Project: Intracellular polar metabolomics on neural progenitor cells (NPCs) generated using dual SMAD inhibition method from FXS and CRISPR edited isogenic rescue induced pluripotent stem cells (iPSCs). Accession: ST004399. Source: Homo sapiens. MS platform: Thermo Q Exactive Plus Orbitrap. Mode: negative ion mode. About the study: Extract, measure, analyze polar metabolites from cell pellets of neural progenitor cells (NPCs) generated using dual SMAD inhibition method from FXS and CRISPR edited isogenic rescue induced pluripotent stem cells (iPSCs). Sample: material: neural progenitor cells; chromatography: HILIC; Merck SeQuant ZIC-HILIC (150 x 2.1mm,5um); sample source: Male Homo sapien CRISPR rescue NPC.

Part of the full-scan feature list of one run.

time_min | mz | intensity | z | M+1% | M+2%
10.45 | 391.868 | 1.3e5 | - | - | -
10.45 | 468.846 | 1.2e5 | 1 | 31 | -
10.45 | 304.079 | 8.5e4 | - | - | -
10.47 | 133.051 | 5.9e5 | - | - | -
10.47 | 372.858 | 5.0e5 | 1 | 21 | -
10.47 | 254.921 | 2.2e5 | - | - | -
10.47 | 214.073 | 2.0e5 | - | - | -
10.47 | 176.943 | 2.0e5 | - | - | -
10.47 | 152.045 | 1.5e5 | - | - | -
10.47 | 146.054 | 1.4e5 | - | - | -
10.47 | 162.077 | 1.3e5 | - | - | -
10.47 | 138.030 | 1.3e5 | - | - | -
10.47 | 199.073 | 1.2e5 | - | - | -
10.47 | 176.046 | 1.2e5 | - | - | -
10.47 | 191.057 | 1.2e5 | - | - | -
10.47 | 164.082 | 1.1e5 | - | - | -
10.47 | 204.088 | 1.1e5 | - | - | -
10.47 | 135.066 | 1.1e5 | - | - | -
10.47 | 158.035 | 1.1e5 | - | - | -
10.47 | 158.071 | 1.0e5 | - | - | -
10.47 | 140.045 | 1.0e5 | - | - | -
10.47 | 132.019 | 1.0e5 | - | - | -
10.47 | 150.970 | 1.0e5 | - | - | -
10.47 | 98.035 | 1.0e5 | - | - | -
10.47 | 191.093 | 9.4e4 | - | - | -
10.47 | 450.835 | 9.2e4 | - | - | -
10.47 | 137.071 | 9.1e4 | - | - | -
10.47 | 151.061 | 8.8e4 | - | - | -
10.47 | 122.043 | 8.3e4 | - | - | -
10.47 | 177.040 | 8.0e4 | - | - | -
10.47 | 409.878 | 7.9e4 | - | - | -
10.47 | 213.078 | 7.5e4 | - | - | -
10.47 | 153.029 | 7.4e4 | - | - | -
10.47 | 79.956 | 7.2e4 | - | - | -
10.47 | 108.032 | 7.0e4 | - | - | -
10.47 | 432.824 | 1.0e5 | 1 | 23 | -
10.49 | 294.880 | 7.5e5 | - | - | -
10.49 | 390.869 | 6.0e5 | - | - | -
10.49 | 235.913 | 4.4e5 | 1 | 21 | -
10.49 | 253.924 | 3.6e5 | 1 | 23 | -
10.49 | 175.946 | 3.0e5 | - | - | -
10.49 | 426.890 | 1.8e5 | - | - | -
10.49 | 295.880 | 1.3e5 | - | - | -
10.49 | 229.046 | 1.2e5 | - | - | -
10.49 | 131.045 | 1.2e5 | - | - | -
10.49 | 248.080 | 1.0e5 | - | - | -
10.49 | 485.134 | 1.0e5 | - | - | -
10.49 | 499.150 | 9.6e4 | - | - | -
10.49 | 176.950 | 9.0e4 | - | - | -
10.49 | 504.867 | 8.5e4 | 1 | 27 | 20
10.49 | 535.085 | 8.1e4 | - | - | -
10.49 | 337.000 | 8.0e4 | - | - | -
10.50 | 311.169 | 7.6e5 | 1 | 20 | 5
10.50 | 325.184 | 7.0e5 | 1 | 20 | -
10.50 | 313.891 | 4.0e5 | - | - | -
10.50 | 408.879 | 3.3e5 | - | - | -
10.50 | 314.888 | 2.4e5 | - | - | -
10.50 | 526.135 | 1.5e5 | 1 | 21 | -
10.50 | 259.013 | 9.2e4 | - | - | -
10.50 | 392.868 | 7.2e4 | - | - | -
10.52 | 338.067 | 4.7e5 | 1 | 9 | -
10.52 | 297.153 | 3.3e5 | 1 | 15 | -
10.52 | 339.200 | 2.9e5 | - | - | -
10.52 | 348.912 | 2.8e5 | - | - | -
10.52 | 94.992 | 1.7e5 | - | - | -
10.52 | 110.974 | 1.5e5 | - | - | -
10.52 | 135.011 | 1.3e5 | - | - | -
10.52 | 94.976 | 1.3e5 | - | - | -
10.52 | 134.041 | 1.2e5 | - | - | -
10.52 | 247.057 | 1.2e5 | - | - | -
10.52 | 94.982 | 1.1e5 | - | - | -
10.52 | 140.071 | 9.7e4 | - | - | -
10.52 | 270.935 | 9.3e4 | - | - | -
10.52 | 170.976 | 9.2e4 | - | - | -
10.52 | 205.035 | 8.9e4 | - | - | -
10.52 | 141.066 | 8.5e4 | - | - | -
10.52 | 145.013 | 7.9e4 | - | - | -
10.52 | 98.955 | 7.5e4 | - | - | -
10.54 | 80.964 | 5.3e5 | - | - | -
10.54 | 194.905 | 3.1e5 | - | - | -
10.54 | 189.003 | 1.8e5 | - | - | -
10.54 | 127.002 | 1.1e5 | - | - | -
10.54 | 179.034 | 1.0e5 | - | - | -
10.56 | 139.006 | 2.4e5 | - | - | -
10.56 | 265.148 | 2.3e5 | - | - | -
10.56 | 165.039 | 2.1e5 | - | - | -
10.56 | 254.977 | 7.0e4 | - | - | -
10.59 | 209.030 | 3.6e5 | - | - | -
10.59 | 488.924 | 2.2e5 | 1 | 18 | 9
10.59 | 314.958 | 1.2e5 | - | - | -
10.59 | 245.951 | 8.0e4 | - | - | -
10.61 | 148.963 | 4.5e5 | - | - | -
10.61 | 173.957 | 2.8e5 | - | - | -
10.61 | 192.087 | 2.4e5 | - | - | -
10.61 | 106.980 | 2.0e5 | - | - | -
10.61 | 155.946 | 1.2e5 | - | - | -
10.61 | 236.980 | 1.2e5 | - | - | -
10.61 | 218.012 | 7.7e4 | - | - | -
10.61 | 117.054 | 7.6e4 | - | - | -
10.61 | 370.869 | 7.1e4 | - | - | -
10.62 | 237.027 | 9.1e4 | - | - | -
10.64 | 96.976 | 6.6e5 | - | - | -
10.64 | 156.935 | 5.7e5 | - | - | -
10.64 | 170.996 | 4.8e5 | - | - | -
10.64 | 174.954 | 2.1e5 | - | - | -
10.64 | 156.943 | 8.6e4 | - | - | -
10.64 | 171.077 | 8.3e4 | - | - | -
10.64 | 76.990 | 8.0e4 | - | - | -
10.64 | 163.049 | 7.6e4 | - | - | -
10.64 | 185.046 | 7.5e4 | - | - | -
10.64 | 153.055 | 6.9e4 | - | - | -
10.64 | 400.907 | 2.3e5 | 1 | 17 | 11
10.66 | 80.964 | 5.1e5 | - | - | -
10.66 | 210.078 | 2.3e5 | - | - | -
10.66 | 213.089 | 2.0e5 | - | - | -
10.66 | 183.067 | 1.7e5 | - | - | -
10.66 | 122.975 | 1.7e5 | - | - | -
10.66 | 150.030 | 1.6e5 | - | - | -
10.66 | 120.019 | 1.6e5 | - | - | -
10.66 | 119.060 | 1.6e5 | - | - | -
10.66 | 174.066 | 1.5e5 | - | - | -
10.66 | 262.953 | 1.5e5 | - | - | -
10.66 | 166.017 | 1.3e5 | - | - | -
10.66 | 212.093 | 1.3e5 | - | - | -
10.66 | 178.061 | 1.3e5 | - | - | -
10.66 | 132.019 | 1.3e5 | - | - | -
10.66 | 199.062 | 1.3e5 | - | - | -
10.66 | 203.056 | 1.3e5 | - | - | -
10.66 | 203.093 | 1.2e5 | - | - | -
10.66 | 146.054 | 1.1e5 | - | - | -
10.66 | 158.071 | 1.1e5 | - | - | -
10.66 | 191.093 | 1.1e5 | - | - | -
10.66 | 135.066 | 1.1e5 | - | - | -
10.66 | 140.045 | 1.0e5 | - | - | -
10.66 | 162.077 | 1.0e5 | - | - | -
10.66 | 169.051 | 1.0e5 | - | - | -
10.66 | 89.013 | 9.9e4 | - | - | -
10.66 | 211.073 | 9.9e4 | - | - | -
10.66 | 134.042 | 9.5e4 | - | - | -
10.66 | 158.035 | 9.5e4 | - | - | -
10.66 | 142.040 | 9.3e4 | - | - | -
10.66 | 318.094 | 9.2e4 | - | - | -
10.66 | 136.039 | 8.5e4 | - | - | -
10.66 | 170.046 | 8.3e4 | - | - | -
10.66 | 122.060 | 7.9e4 | - | - | -
10.66 | 154.061 | 7.2e4 | - | - | -
10.66 | 237.091 | 2.3e5 | - | - | -
10.68 | 210.931 | 5.1e5 | - | - | -
10.68 | 108.019 | 3.8e5 | - | - | -
10.68 | 232.924 | 3.7e5 | - | - | -
10.68 | 124.006 | 1.8e5 | - | - | -
10.68 | 286.912 | 1.7e5 | - | - | -
10.68 | 123.019 | 1.6e5 | - | - | -
10.68 | 94.003 | 1.5e5 | - | - | -
10.68 | 152.045 | 1.5e5 | - | - | -
10.68 | 97.039 | 1.4e5 | - | - | -
10.68 | 135.970 | 1.3e5 | - | - | -
10.68 | 161.082 | 1.2e5 | - | - | -
10.68 | 96.055 | 1.0e5 | - | - | -
10.68 | 164.082 | 9.9e4 | - | - | -
10.68 | 288.909 | 9.5e4 | - | - | -
10.68 | 165.077 | 9.3e4 | - | - | -
10.68 | 205.072 | 9.2e4 | - | - | -
10.68 | 143.070 | 9.1e4 | - | - | -
10.68 | 233.924 | 8.4e4 | - | - | -
10.71 | 340.931 | 2.1e5 | 1 | 20 | 10
10.71 | 228.921 | 1.3e5 | - | - | -
10.71 | 287.953 | 8.5e4 | - | - | -
10.71 | 246.062 | 7.8e5 | 1 | 9 | -
10.71 | 588.076 | 2.9e5 | 1 | 17 | 5
10.73 | 228.051 | 4.1e5 | 1 | 12 | -
10.73 | 275.089 | 4.0e5 | 1 | 12 | -
10.73 | 288.950 | 3.0e5 | - | - | -
10.73 | 305.571 | 1.7e5 | - | - | -
10.73 | 465.982 | 8.2e4 | - | - | -
10.73 | 157.030 | 6.9e4 | - | - | -
10.74 | 310.902 | 1.2e5 | - | - | -
10.76 | 181.071 | 5.5e5 | - | - | -
10.76 | 292.892 | 2.3e5 | - | - | -
10.76 | 116.927 | 1.9e5 | - | - | -
10.76 | 142.980 | 8.9e4 | - | - | -
10.76 | 305.069 | 6.0e5 | - | - | -
10.76 | 484.880 | 8.8e4 | 1 | 24 | -
10.78 | 120.065 | 6.1e5 | - | - | -
10.78 | 74.992 | 4.1e5 | - | - | -
10.78 | 406.902 | 3.4e5 | 1 | 25 | 10
10.78 | 113.034 | 2.2e5 | - | - | -
10.78 | 633.129 | 1.1e5 | 1 | 21 | -
10.78 | 304.079 | 8.6e4 | - | - | -
10.78 | 306.067 | 6.9e4 | - | - | -
10.80 | 275.018 | 2.6e5 | 1 | 8 | -
10.80 | 404.044 | 9.7e4 | - | - | -
10.83 | 149.046 | 3.5e5 | - | - | -
10.83 | 426.880 | 2.3e5 | 1 | 23 | 17
10.83 | 175.936 | 1.7e5 | - | - | -
10.83 | 194.936 | 1.5e5 | - | - | -
10.83 | 138.030 | 1.4e5 | - | - | -
10.83 | 79.956 | 1.4e5 | - | - | -
10.83 | 158.035 | 1.4e5 | - | - | -
10.83 | 177.041 | 1.1e5 | - | - | -
10.83 | 229.084 | 9.5e4 | - | - | -
10.83 | 165.018 | 9.3e4 | - | - | -
10.83 | 82.945 | 7.6e4 | - | - | -
10.83 | 122.043 | 7.5e4 | - | - | -
10.83 | 270.925 | 4.5e5 | - | - | -
10.83 | 330.892 | 2.9e5 | 1 | 19 | 14
10.83 | 253.914 | 1.2e5 | - | - | -
10.83 | 667.065 | 1.1e5 | - | - | -
10.83 | 408.869 | 8.7e4 | 1 | 20 | -
10.85 | 80.964 | 5.0e5 | - | - | -
10.85 | 138.969 | 2.7e5 | - | - | -
10.85 | 98.963 | 2.3e5 | - | - | -
10.85 | 345.025 | 2.1e5 | - | - | -
10.85 | 97.958 | 2.0e5 | - | - | -
10.85 | 94.992 | 1.9e5 | - | - | -
10.85 | 96.955 | 1.7e5 | - | - | -
10.85 | 96.962 | 1.5e5 | - | - | -
10.85 | 176.932 | 1.3e5 | - | - | -
10.85 | 254.904 | 1.1e5 | - | - | -
10.85 | 152.071 | 7.1e4 | - | - | -
10.88 | 216.909 | 1.6e5 | - | - | -
10.88 | 211.073 | 1.1e5 | - | - | -
10.88 | 158.071 | 1.1e5 | - | - | -
10.88 | 130.035 | 1.0e5 | - | - | -
10.88 | 149.035 | 9.1e4 | - | - | -
10.88 | 152.034 | 8.4e4 | - | - | -
10.88 | 163.049 | 7.1e4 | - | - | -
10.90 | 194.927 | 6.6e5 | - | - | -
10.90 | 108.019 | 5.4e5 | - | - | -
10.90 | 164.046 | 2.0e5 | - | - | -
10.90 | 158.046 | 2.0e5 | - | - | -
10.90 | 191.056 | 1.4e5 | - | - | -
10.90 | 162.078 | 1.3e5 | - | - | -
10.90 | 156.056 | 1.2e5 | - | - | -
10.90 | 134.071 | 1.1e5 | - | - | -
10.90 | 141.066 | 9.2e4 | - | - | -
10.90 | 176.046 | 8.9e4 | - | - | -
10.90 | 142.040 | 8.3e4 | - | - | -
10.90 | 196.923 | 7.9e4 | - | - | -
10.90 | 213.077 | 7.3e4 | - | - | -
10.92 | 191.009 | 6.5e5 | - | - | -
10.92 | 80.964 | 5.1e5 | - | - | -
10.92 | 191.006 | 1.7e5 | - | - | -
10.92 | 199.073 | 9.9e4 | - | - | -
10.92 | 154.959 | 9.6e4 | - | - | -
10.92 | 172.051 | 7.5e4 | - | - | -
10.92 | 168.066 | 7.1e4 | - | - | -
10.95 | 371.974 | 2.9e5 | - | - | -
10.95 | 190.933 | 1.8e5 | - | - | -
10.95 | 94.982 | 1.0e5 | - | - | -
10.95 | 118.003 | 7.7e4 | - | - | -
10.95 | 449.952 | 7.2e4 | - | - | -
10.95 | 178.050 | 6.9e4 | - | - | -
10.97 | 126.988 | 1.4e5 | - | - | -
10.97 | 442.017 | 1.1e5 | - | - | -
10.97 | 290.968 | 9.8e4 | - | - | -
11.00 | 147.029 | 3.4e5 | - | - | -
11.00 | 522.941 | 3.1e5 | 1 | 22 | -
11.00 | 212.988 | 2.9e5 | - | - | -
11.00 | 230.999 | 2.8e5 | - | - | -
11.00 | 130.997 | 1.9e5 | - | - | -
11.00 | 95.012 | 1.4e5 | - | - | -
11.00 | 250.986 | 9.7e4 | - | - | -
11.00 | 153.055 | 7.3e4 | - | - | -
11.00 | 152.071 | 7.3e4 | - | - | -
11.00 | 451.949 | 7.1e4 | - | - | -
11.00 | 392.903 | 1.9e5 | 1 | 27 | -
11.00 | 526.912 | 7.6e4 | 1 | 22 | -
11.02 | 74.992 | 5.1e5 | - | - | -
11.02 | 120.065 | 3.9e5 | - | - | -
11.02 | 493.946 | 1.6e5 | 2 | 40 | -
11.02 | 189.040 | 1.4e5 | - | - | -
11.02 | 86.031 | 1.1e5 | - | - | -
11.02 | 75.993 | 1.1e5 | - | - | -
11.02 | 293.997 | 2.4e5 | - | - | -
11.04 | 91.029 | 7.1e5 | - | - | -
11.04 | 402.995 | 3.5e5 | 1 | 16 | -
11.04 | 94.003 | 2.6e5 | - | - | -
11.04 | 150.030 | 1.9e5 | - | - | -
11.04 | 252.960 | 1.7e5 | - | - | -
11.04 | 201.078 | 1.7e5 | - | - | -
11.04 | 120.019 | 1.5e5 | - | - | -
11.04 | 108.055 | 1.4e5 | - | - | -
11.04 | 542.928 | 1.4e5 | - | - | -
11.04 | 132.019 | 1.2e5 | - | - | -
11.04 | 199.062 | 1.2e5 | - | - | -
11.04 | 177.041 | 1.0e5 | - | - | -
11.04 | 205.072 | 1.0e5 | - | - | -
11.04 | 185.111 | 9.2e4 | - | - | -
11.04 | 162.030 | 9.2e4 | - | - | -
11.07 | 450.948 | 2.9e5 | - | - | -
11.07 | 602.907 | 1.4e5 | - | - | -
11.07 | 174.066 | 1.4e5 | - | - | -
11.07 | 212.093 | 1.3e5 | - | - | -
11.07 | 138.030 | 1.2e5 | - | - | -
11.07 | 211.073 | 1.0e5 | - | - | -
11.07 | 100.984 | 1.0e5 | - | - | -
11.07 | 203.093 | 1.0e5 | - | - | -
11.07 | 242.104 | 9.9e4 | - | - | -
11.07 | 232.084 | 9.5e4 | - | - | -
11.07 | 161.082 | 9.4e4 | - | - | -
11.07 | 117.045 | 8.1e4 | - | - | -
11.07 | 107.037 | 7.9e4 | - | - | -
11.07 | 176.082 | 7.9e4 | - | - | -
11.07 | 140.045 | 7.7e4 | - | - | -
11.07 | 180.066 | 7.4e4 | - | - | -
11.07 | 185.046 | 7.2e4 | - | - | -
11.07 | 135.066 | 6.9e4 | - | - | -
11.09 | 190.934 | 1.8e5 | - | - | -
11.09 | 300.950 | 1.0e5 | - | - | -
11.09 | 76.003 | 8.4e4 | - | - | -
11.09 | 139.003 | 7.1e4 | - | - | -
11.09 | 152.034 | 7.0e4 | - | - | -
11.14 | 157.013 | 6.6e5 | 1 | 8 | -
11.14 | 360.971 | 1.1e5 | - | - | -
11.14 | 168.990 | 9.6e4 | - | - | -
11.16 | 398.956 | 2.8e5 | 1 | 10 | -
11.16 | 205.035 | 2.7e5 | - | - | -
11.16 | 604.071 | 2.1e5 | 1 | 19 | 8
11.16 | 262.057 | 1.9e5 | - | - | -
11.16 | 244.046 | 1.2e5 | - | - | -
11.16 | 340.993 | 9.1e4 | - | - | -
11.16 | 132.029 | 8.1e4 | - | - | -
11.19 | 254.913 | 2.0e5 | - | - | -
11.19 | 95.012 | 1.5e5 | - | - | -
11.19 | 314.880 | 1.2e5 | - | - | -
11.19 | 125.043 | 7.8e4 | - | - | -
11.19 | 194.946 | 7.8e4 | - | - | -
11.19 | 502.930 | 2.5e5 | - | - | -
11.21 | 294.881 | 3.0e5 | - | - | -
11.21 | 236.903 | 1.2e5 | - | - | -
11.21 | 191.104 | 9.8e4 | - | - | -
11.21 | 155.035 | 8.4e4 | - | - | -
11.21 | 157.030 | 7.5e4 | - | - | -
11.21 | 176.935 | 7.3e4 | - | - | -
11.24 | 330.902 | 5.4e5 | 1 | 19 | -
11.24 | 253.924 | 1.8e5 | 1 | 24 | -
11.24 | 235.913 | 1.7e5 | 1 | 19 | -
11.24 | 191.032 | 1.3e5 | - | - | -
11.24 | 254.921 | 1.1e5 | - | - | -
11.24 | 408.879 | 1.5e5 | - | - | -
11.26 | 74.992 | 4.7e5 | - | - | -
11.26 | 390.869 | 2.8e5 | 1 | 24 | 17
11.26 | 372.858 | 2.1e5 | - | - | -
11.26 | 313.891 | 2.0e5 | - | - | -
11.26 | 236.910 | 1.3e5 | - | - | -
11.26 | 314.888 | 1.2e5 | - | - | -
11.26 | 426.890 | 9.9e4 | - | - | -
11.26 | 348.912 | 1.2e5 | - | - | -
11.28 | 230.529 | 1.4e5 | - | - | -
11.28 | 184.985 | 9.4e4 | - | - | -
11.28 | 181.050 | 7.7e4 | - | - | -
11.28 | 368.999 | 7.1e4 | - | - | -
11.31 | 402.011 | 7.0e4 | - | - | -
11.33 | 251.470 | 6.1e5 | 2 | 22 | -
11.33 | 175.946 | 1.2e5 | - | - | -
11.33 | 260.475 | 1.1e5 | - | - | -
11.33 | 132.029 | 8.5e4 | - | - | -
11.33 | 287.052 | 8.3e4 | - | - | -
11.33 | 103.998 | 7.1e4 | - | - | -
11.33 | 252.468 | 6.9e4 | - | - | -
11.34 | 503.947 | 3.8e5 | 1 | 21 | 12
11.36 | 191.028 | 3.2e5 | - | - | -
11.36 | 521.958 | 1.4e5 | 1 | 21 | 13
11.36 | 146.054 | 1.0e5 | - | - | -
11.36 | 132.019 | 9.8e4 | - | - | -
11.36 | 131.044 | 8.9e4 | - | - | -
11.36 | 96.055 | 8.9e4 | - | - | -
11.36 | 154.965 | 8.5e4 | - | - | -
11.38 | 74.992 | 4.9e5 | - | - | -
11.38 | 154.998 | 2.9e5 | - | - | -
11.38 | 191.031 | 8.8e4 | - | - | -
11.38 | 165.018 | 8.4e4 | - | - | -
11.38 | 122.043 | 7.1e4 | - | - | -
11.43 | 91.039 | 7.9e4 | - | - | -
11.43 | 137.060 | 6.9e4 | - | - | -
11.45 | 133.051 | 7.7e5 | - | - | -
11.45 | 175.062 | 5.7e5 | - | - | -
11.45 | 93.008 | 5.4e5 | - | - | -
11.45 | 108.019 | 5.2e5 | - | - | -
11.45 | 94.003 | 2.8e5 | - | - | -
11.45 | 116.024 | 2.6e5 | - | - | -
11.45 | 108.038 | 2.3e5 | - | - | -
11.45 | 120.019 | 2.2e5 | - | - | -
11.45 | 201.078 | 2.1e5 | - | - | -
11.45 | 174.066 | 2.0e5 | - | - | -
11.45 | 108.055 | 1.9e5 | - | - | -
11.45 | 158.046 | 1.9e5 | - | - | -
11.45 | 213.089 | 1.9e5 | - | - | -
11.45 | 183.067 | 1.7e5 | - | - | -
11.45 | 205.073 | 1.6e5 | - | - | -
11.45 | 191.057 | 1.6e5 | - | - | -
11.45 | 158.035 | 1.5e5 | - | - | -
11.45 | 146.054 | 1.4e5 | - | - | -
11.45 | 178.061 | 1.4e5 | - | - | -
11.45 | 161.082 | 1.3e5 | - | - | -
11.45 | 203.056 | 1.3e5 | - | - | -
11.45 | 135.066 | 1.3e5 | - | - | -
11.45 | 200.094 | 1.3e5 | - | - | -
11.45 | 164.082 | 1.2e5 | - | - | -
